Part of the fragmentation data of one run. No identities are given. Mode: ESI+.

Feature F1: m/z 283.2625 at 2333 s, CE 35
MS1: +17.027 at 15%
92.9979	4
94.9602	18
97.0296	8
108.9098	15
121.0620	7
123.0125	6
133.0404	4
135.0320	10
137.0335	4
149.1186	15
151.0268	6
154.9604	4
162.9991	4
165.1655	6
177.2273	6
179.2173	4
199.0903	4
225.0383	8
227.1196	5
241.2341	8
247.2050	38
265.1923	100

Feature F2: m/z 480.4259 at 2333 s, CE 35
229.0930	26
284.0750	58
356.8372	18
361.0865	31
381.2007	46
392.1859	27
399.2010	41
416.2132	35
417.6805	19
424.7267	58
435.4005	17
445.1158	44
453.2730	71
462.0092	57
463.2754	100
464.3099	9
471.3313	54

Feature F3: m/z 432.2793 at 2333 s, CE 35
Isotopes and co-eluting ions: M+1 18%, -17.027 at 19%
254.8501	1
370.3160	1
391.8995	2
398.1090	1
415.1967	6
416.3282	100
417.8053	1

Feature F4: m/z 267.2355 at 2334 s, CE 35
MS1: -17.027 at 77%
95.0648	16
110.9942	12
121.0475	6
123.0013	9
125.1131	5
133.0741	7
148.9577	9
150.9274	6
169.1275	10
178.9744	9
192.9940	5
205.2518	6
209.1778	18
210.9673	32
221.0814	13
231.1630	21
234.9023	56
239.2269	7
249.1185	100
250.0447	32
251.0856	15
251.9588	5

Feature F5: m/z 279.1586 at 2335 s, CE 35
120.8921	1
131.0735	2
146.9946	1
148.9459	24
167.0133	3
203.1266	2
204.8952	100
220.0098	3
221.1447	2
223.2770	1
233.2053	2
237.0920	1
243.2490	2
261.1576	5

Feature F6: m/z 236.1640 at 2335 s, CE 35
150.9655	8
166.0308	100
221.1183	3

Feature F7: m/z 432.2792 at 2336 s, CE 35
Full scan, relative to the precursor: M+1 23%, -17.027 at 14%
328.0800	2
371.8580	1
391.8087	3
398.3337	3
415.7815	29
416.3918	100

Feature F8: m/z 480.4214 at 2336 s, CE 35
213.0452	12
281.1069	19
383.1793	100
391.9662	85
434.7248	15
438.2596	19
449.1393	19
459.9000	18
461.9644	18
463.0164	21

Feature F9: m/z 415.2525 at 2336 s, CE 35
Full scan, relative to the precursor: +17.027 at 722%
130.9893	3
132.9830	100
177.1050	49
179.1888	3
188.9378	5
194.8804	9
218.9725	3
221.1963	57
238.8401	5
283.3170	10
309.2083	21
327.1958	57
353.0867	4
354.2096	6
368.8589	3
371.2132	57
379.3662	5
381.3540	4
391.3219	3
397.1664	50
398.1906	11
399.9937	9

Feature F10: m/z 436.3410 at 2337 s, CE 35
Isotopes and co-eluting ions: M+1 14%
148.9927	3
279.0900	2
390.9381	100
391.6930	1

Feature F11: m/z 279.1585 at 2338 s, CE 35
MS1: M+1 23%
85.0386	1
95.0497	1
136.9621	1
149.0198	27
166.9840	7
191.2126	1
204.7882	100
220.0708	1
221.1216	2
223.1966	2
232.9673	1
235.0482	2
237.7536	2
243.1912	4
251.0554	1
261.1705	7

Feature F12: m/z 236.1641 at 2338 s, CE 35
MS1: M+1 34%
151.0394	9
165.9874	100
180.1273	2
220.9553	3

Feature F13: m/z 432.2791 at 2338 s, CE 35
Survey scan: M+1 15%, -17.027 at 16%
320.7992	1
352.3811	2
388.1643	2
415.0086	4
416.2021	100
416.9424	1

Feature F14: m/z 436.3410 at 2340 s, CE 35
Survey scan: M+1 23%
149.0181	2
260.1049	1
279.0851	3
390.9734	100
417.9737	4
419.0998	3

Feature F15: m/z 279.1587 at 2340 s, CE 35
133.1303	1
147.1040	2
149.0446	23
155.0782	1
165.0080	1
167.1445	5
201.0312	1
204.8363	100
233.0453	1
238.0068	1
243.0905	1
261.1444	9

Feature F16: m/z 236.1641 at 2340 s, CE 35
151.0822	8
165.9750	100
221.1545	4

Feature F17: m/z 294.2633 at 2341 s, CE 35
231.0142	3
249.1050	100
253.0590	4
276.1478	3
277.0845	2

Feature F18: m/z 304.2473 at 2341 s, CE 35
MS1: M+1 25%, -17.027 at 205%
127.8692	6
139.0739	6
140.9949	9
182.1319	4
183.1626	36
191.1266	5
222.0900	3
227.0574	3
240.2553	12
241.2043	33
245.0076	3
245.9358	6
259.1094	18
260.1684	3
262.8613	53
268.9176	3
276.0646	3
280.9091	18
286.1908	71
286.9430	100
295.0533	4
304.2510	4

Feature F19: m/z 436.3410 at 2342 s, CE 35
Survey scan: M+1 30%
259.1860	1
278.7517	2
305.6969	1
390.3233	3
391.0472	100
392.2269	2
418.1288	2
419.1568	2

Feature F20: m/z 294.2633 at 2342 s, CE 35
173.0300	2
231.0237	2
249.0145	100
253.0069	4
254.0087	1
276.3024	8
277.0889	5

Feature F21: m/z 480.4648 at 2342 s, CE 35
313.2889	22
345.3274	27
378.2541	15
382.0456	31
421.0351	41
424.1654	24
436.1433	34
444.8356	22
445.4630	38
462.0429	100
463.2127	19
471.2830	31

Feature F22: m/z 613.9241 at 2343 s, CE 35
269.0940	43
358.3564	55
399.3062	100
515.1431	23
522.0883	69
548.1740	13
568.1496	44
569.9507	25
572.2202	43
577.3990	27
578.6127	72
582.3814	85
590.5230	29
594.1913	19
596.3684	27
597.1232	41
604.6487	50

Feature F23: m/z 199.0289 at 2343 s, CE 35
66.9523	19
68.9565	38
71.9342	19
78.9464	22
80.9530	59
82.9372	100
85.8885	19
92.8960	35
94.9532	51
97.0315	85
98.0762	11
99.9474	25
107.0246	46
111.1014	65
114.0544	30
120.9847	52
125.1463	17
128.0287	21
134.9813	12
157.9864	71
163.1015	26
181.1321	65

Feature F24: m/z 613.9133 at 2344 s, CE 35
280.1772	10
298.0958	24
369.4272	16
399.4507	29
403.0825	40
481.1808	15
513.2204	12
516.3218	17
522.2066	21
540.0593	31
572.8099	21
596.7692	100

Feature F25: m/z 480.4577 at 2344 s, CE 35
275.1206	31
365.9023	24
398.7025	26
420.7715	45
421.3978	92
435.1704	79
443.9070	32
462.4688	79
463.1041	100
472.3545	91

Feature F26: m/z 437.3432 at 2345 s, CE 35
150.0716	2
201.2474	1
241.2621	4
281.0557	3
319.2092	1
349.9316	1
378.2557	2
385.0057	6
391.3339	23
392.0039	100
392.6785	1
393.8368	2
396.0736	6
401.2444	8
408.4444	3
419.3403	8
421.1224	3

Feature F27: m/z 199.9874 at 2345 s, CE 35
68.9380	2
73.9243	1
81.0022	3
82.9682	2
84.1101	1
94.0274	1
95.0277	1
95.9701	2
97.0434	2
98.0412	1
100.1047	1
107.0327	1
107.8822	2
111.0033	3
111.9199	1
121.9261	2
134.9805	1
158.8778	100
163.0914	2
181.1916	4
182.0149	5
182.9733	5

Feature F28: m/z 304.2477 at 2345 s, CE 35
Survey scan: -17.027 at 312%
103.0491	4
113.0760	3
183.0419	38
184.8666	4
191.9508	2
199.0678	24
222.1183	2
222.9760	10
228.1049	3
231.0948	2
231.9242	3
241.1610	31
244.9385	4
259.1440	46
262.0273	11
262.9223	40
268.2666	2
269.1612	2
281.0081	8
286.1525	46
286.8021	100
299.9072	2

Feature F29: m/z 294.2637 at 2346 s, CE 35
173.0173	2
230.9911	3
249.0013	100
252.7564	2
265.9855	1
276.0746	7
277.1787	1

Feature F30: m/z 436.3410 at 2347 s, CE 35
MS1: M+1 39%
149.0115	3
149.9413	5
260.1271	4
298.8593	2
332.2897	4
349.3058	2
375.2450	2
384.0984	2
390.9948	23
392.0352	100
393.8960	2
395.7031	3
418.8616	10
419.4824	3
420.1399	3

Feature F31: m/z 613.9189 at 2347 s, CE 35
206.1268	62
223.1914	28
358.3401	50
423.1278	100
481.5621	61
508.3038	44
516.9067	27
535.2048	26
538.4655	51
551.0678	98
567.1653	42
567.8367	49
577.1062	41
579.6380	32
595.8032	68
596.9226	79

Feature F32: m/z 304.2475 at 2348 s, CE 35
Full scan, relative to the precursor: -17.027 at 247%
101.0588	7
112.9634	6
115.0136	4
148.1144	3
166.0816	4
182.9872	16
199.1223	7
202.0956	6
204.1924	3
219.0526	5
223.2735	4
240.9452	44
258.7844	85
261.2070	6
262.9783	56
263.9290	11
268.2064	14
269.0331	4
280.7580	16
284.9504	4
285.9866	52
286.8405	100

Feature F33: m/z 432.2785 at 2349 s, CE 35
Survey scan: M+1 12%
396.3843	1
413.9088	2
415.2611	100

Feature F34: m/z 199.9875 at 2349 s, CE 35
68.9885	2
80.9270	2
82.9363	1
84.0496	2
96.9643	2
98.0882	2
100.9164	1
108.1080	2
111.0837	2
112.0278	1
122.0900	1
158.9208	100
163.1198	2
181.0725	3
182.0535	6
183.0645	3

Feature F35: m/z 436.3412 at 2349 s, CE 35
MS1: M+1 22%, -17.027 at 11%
150.1617	2
214.1071	6
271.0453	2
279.1226	1
280.1140	1
307.2022	2
339.0758	3
343.2477	1
374.0870	2
391.1888	24
392.0919	100
392.8039	2
393.4432	1
401.4523	1
419.4631	11
420.3194	7

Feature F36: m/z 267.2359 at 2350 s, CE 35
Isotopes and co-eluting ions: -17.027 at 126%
95.0257	9
97.0752	11
108.9262	26
123.0321	18
125.1389	7
149.0285	8
150.9746	8
157.1715	10
185.0627	8
207.1782	8
209.1201	11
210.9088	8
221.0660	12
221.9363	14
225.1189	10
226.8699	9
231.1834	18
235.0447	32
239.1402	12
249.1240	100
250.0914	30
251.0903	18

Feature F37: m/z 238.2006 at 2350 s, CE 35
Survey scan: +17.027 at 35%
138.0822	3
153.9964	3
166.0538	8
167.1207	5
168.0961	25
175.1600	3
192.0239	7
193.0849	100
196.9759	7
197.9010	2
207.0666	17
210.1939	4
217.1387	6
219.9333	17
221.1680	4
221.8929	1
229.1264	3

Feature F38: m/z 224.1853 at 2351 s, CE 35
154.1559	1
165.0437	3
173.8719	1
176.8193	2
177.9290	3
180.0661	2
182.8242	79
192.9378	5
207.0942	100
208.1116	11

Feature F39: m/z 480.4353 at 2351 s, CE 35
198.1501	33
269.1972	51
319.1302	24
382.4457	15
384.0651	43
393.3714	17
400.4547	25
413.2600	52
421.2986	33
433.8727	26
438.3250	16
452.5354	10
461.6644	54
462.6906	100
463.3742	12

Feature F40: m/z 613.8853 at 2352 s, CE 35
298.2400	61
300.8766	100
356.0099	56
357.0806	61
359.1355	43
492.0693	67
570.0928	57
596.1120	67
596.9611	37

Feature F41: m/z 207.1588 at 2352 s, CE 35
84.8723	1
88.9403	25
101.0407	2
123.1647	2
133.0936	49
145.1066	27
147.1521	2
148.8980	2
151.0328	100
161.0940	1
166.0242	2
189.1369	8

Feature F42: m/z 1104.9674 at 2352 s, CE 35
1069.3755	100

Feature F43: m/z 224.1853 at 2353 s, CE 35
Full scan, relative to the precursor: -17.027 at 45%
153.1172	2
178.0151	4
180.1019	2
182.9122	68
193.1628	3
195.2379	1
206.9949	100
208.1081	8

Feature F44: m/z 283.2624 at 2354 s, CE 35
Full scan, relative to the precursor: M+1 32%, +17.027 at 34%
94.9893	16
97.0009	5
107.0101	5
109.0677	8
120.9976	7
122.9461	6
134.9996	10
137.0597	4
149.1761	15
150.9240	5
154.9450	5
163.0722	5
164.9849	5
168.8856	4
177.1797	8
191.2270	4
213.1468	4
236.9667	5
241.1693	7
241.9968	5
247.1535	52
265.2112	100

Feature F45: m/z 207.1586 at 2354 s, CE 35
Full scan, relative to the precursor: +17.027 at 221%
88.9112	22
100.8853	1
107.1291	2
118.9431	2
122.9700	1
133.0542	45
145.0965	26
149.0479	1
151.0846	100
165.8871	3
189.1113	11

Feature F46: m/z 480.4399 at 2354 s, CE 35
153.1262	37
186.9297	29
264.0510	29
366.4028	21
381.8996	13
388.0368	19
399.0171	30
428.1258	53
439.4055	14
440.0367	14
445.2240	9
463.1819	100

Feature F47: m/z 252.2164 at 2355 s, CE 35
103.9328	2
118.0031	1
129.1013	2
139.9274	1
147.9976	1
156.0984	2
180.0892	1
182.0354	3
207.1984	100
210.9366	42
224.9961	1
229.0488	8
234.1217	21
235.0168	9

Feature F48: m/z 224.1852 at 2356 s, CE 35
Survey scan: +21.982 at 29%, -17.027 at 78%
154.1453	2
177.9720	2
182.8608	70
193.0265	3
200.9319	3
206.1267	5
207.0374	100
208.1294	11

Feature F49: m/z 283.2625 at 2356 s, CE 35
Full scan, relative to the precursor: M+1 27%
93.0573	5
95.0220	16
96.9637	4
106.9487	4
109.0368	17
121.0871	12
123.0940	5
133.0025	4
135.0873	19
149.0029	17
156.9629	5
163.1828	10
165.0488	6
169.1208	5
177.0692	7
183.2202	5
185.1143	4
195.0649	5
237.1613	4
239.0479	5
241.0918	8
265.1569	100

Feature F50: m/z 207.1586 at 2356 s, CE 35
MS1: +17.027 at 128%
88.9687	25
100.9547	2
106.9436	1
119.0337	2
123.0582	2
133.0650	56
145.1069	33
147.0389	3
151.0178	100
160.9875	2
163.1092	2
165.1483	1
165.9210	1
189.2032	9

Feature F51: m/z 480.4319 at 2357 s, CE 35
208.9973	36
359.1643	30
380.9386	16
403.2481	32
416.9971	19
421.0376	16
434.0570	23
445.2123	17
461.8434	99
463.3988	100
466.1054	14

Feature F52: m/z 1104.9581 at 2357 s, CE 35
1086.4650	100

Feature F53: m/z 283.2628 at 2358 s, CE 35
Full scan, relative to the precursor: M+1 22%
95.0076	18
107.0843	3
109.0147	12
121.0934	9
122.9987	10
135.1047	21
136.9365	5
149.1087	14
151.0800	7
163.1075	10
165.1457	4
168.9588	4
177.1722	6
183.1131	7
191.2014	3
199.2113	4
213.1163	5
229.2355	3
237.1547	5
241.1520	13
247.2964	44
265.1249	100

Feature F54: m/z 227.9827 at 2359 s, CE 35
95.0592	3
97.0663	1
109.0326	2
116.0711	1
129.0096	2
133.1229	1
135.0882	1
137.0816	1
167.0421	1
169.1110	3
169.9966	2
181.1261	2
182.0767	1
186.8730	100
191.1582	3
209.1275	15
210.0697	15
211.0842	2

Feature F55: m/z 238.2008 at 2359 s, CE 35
109.0748	2
120.1265	1
150.0963	2
167.1647	15
168.1828	19
174.0371	1
178.1329	1
180.1828	2
182.1049	3
184.0831	1
191.9501	1
193.0796	100
196.1030	4
197.0732	6
201.8677	1
206.9884	8
208.0850	2
220.1616	15
221.0061	5
221.9395	2
223.0115	1

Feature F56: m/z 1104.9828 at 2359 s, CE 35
1019.2842	100
1068.2822	21
1085.4572	21

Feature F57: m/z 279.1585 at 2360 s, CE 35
108.8538	1
148.8947	32
150.9160	1
167.0017	4
177.1571	1
203.1795	1
204.8948	100
237.7526	4
243.2816	2
261.1666	8

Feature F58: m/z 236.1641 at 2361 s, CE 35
151.0405	10
166.0599	100
221.1564	5

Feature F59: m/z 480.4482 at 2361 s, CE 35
167.1004	14
227.2367	32
255.0526	15
290.1390	31
292.9423	27
296.7416	19
298.2680	15
382.9519	15
397.8014	29
420.3967	27
421.0141	23
433.9296	11
435.9210	25
436.8933	22
442.9207	31
462.1256	60
463.2160	59
471.2486	100

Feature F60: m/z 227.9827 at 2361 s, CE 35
81.0973	2
107.1455	1
109.0677	2
110.1183	1
120.9322	1
135.1390	1
165.0789	2
166.1165	3
169.9261	3
181.9650	2
185.1884	3
186.9039	100
209.0644	10
210.1031	8
211.1519	3
211.9853	1

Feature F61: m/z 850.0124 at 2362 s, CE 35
850.4604	100

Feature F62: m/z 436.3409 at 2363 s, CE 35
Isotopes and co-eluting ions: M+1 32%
148.9288	5
166.8274	1
278.9623	1
354.9602	1
377.0663	2
390.3499	16
391.1275	100
394.2980	1
400.2131	1
418.1284	4

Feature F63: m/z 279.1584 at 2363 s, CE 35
149.0176	29
166.9072	2
201.1167	2
203.2495	2
204.8499	100
219.1860	2
221.2304	1
238.1741	3
261.1345	8

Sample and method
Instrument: LTQ-FT (Thermo Fisher Scientific)
Sample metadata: blank injection
Project: LC-MS analysis of parsley
Accession: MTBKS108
